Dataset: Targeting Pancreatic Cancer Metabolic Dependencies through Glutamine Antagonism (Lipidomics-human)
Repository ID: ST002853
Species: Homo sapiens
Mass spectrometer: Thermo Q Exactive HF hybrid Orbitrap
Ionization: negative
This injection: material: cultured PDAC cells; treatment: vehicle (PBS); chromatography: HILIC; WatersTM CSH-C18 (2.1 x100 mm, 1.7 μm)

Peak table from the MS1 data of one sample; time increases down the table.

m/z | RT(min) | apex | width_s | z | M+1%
77.7526 | 12.07 | 3.0e4 | 8 | - | -
307.1135 | 12.07 | 2.8e4 | 13 | - | -
82.9529 | 12.07 | 2.4e4 | 17 | - | -
217.0821 | 12.07 | 2.3e4 | 14 | - | -
277.9996 | 12.07 | 1.8e4 | 14 | - | -
94.9630 | 12.09 | 8.8e4 | 21 | - | -
305.9819 | 12.09 | 8.6e4 | 16 | - | -
303.0341 | 12.09 | 3.9e4 | 15 | 2 | 26
106.0395 | 12.09 | 3.6e4 | 7 | - | -
306.0406 | 12.09 | 2.7e4 | 15 | - | -
213.9928 | 12.09 | 2.3e4 | 12 | - | -
76.9569 | 12.09 | 2.3e4 | 9 | - | -
282.0067 | 12.09 | 2.2e4 | 13 | - | -
111.0073 | 12.09 | 1.8e4 | 23 | - | -
273.0374 | 12.11 | 6.5e4 | 17 | - | -
114.9349 | 12.11 | 4.3e4 | 33 | - | -
121.5295 | 12.11 | 3.5e4 | 13 | - | -
121.4858 | 12.11 | 3.5e4 | 20 | - | -
84.0078 | 12.11 | 2.8e4 | 36 | - | -
77.7768 | 12.11 | 2.6e4 | 6 | - | -
77.7421 | 12.11 | 2.1e4 | 19 | - | -
605.8016 | 12.11 | 1.9e4 | 17 | - | -
628.0544 | 12.14 | 6.7e4 | 13 | 1 | 20
243.0977 | 12.14 | 4.2e4 | 12 | - | -
406.0007 | 12.14 | 2.2e4 | 15 | - | -
77.7875 | 12.14 | 2.1e4 | 15 | - | -
606.3464 | 12.14 | 2.1e4 | 9 | - | -
165.0185 | 12.16 | 4.9e4 | 32 | - | -
116.0704 | 12.16 | 4.8e4 | 46 | - | -
112.9843 | 12.16 | 3.4e4 | 18 | - | -
80.9639 | 12.16 | 2.7e4 | 26 | - | -
192.0172 | 12.16 | 2.6e4 | 12 | - | -
232.0097 | 12.16 | 2.6e4 | 13 | - | -
195.0506 | 12.16 | 2.4e4 | 11 | - | -
147.0617 | 12.16 | 2.4e4 | 9 | - | -
406.9009 | 12.16 | 2.0e4 | 33 | - | -
401.0047 | 12.16 | 1.8e4 | 8 | - | -
426.0208 | 12.18 | 7.3e4 | 25 | - | -
391.0209 | 12.18 | 4.7e4 | 12 | - | -
77.7751 | 12.18 | 2.8e4 | 5 | - | -
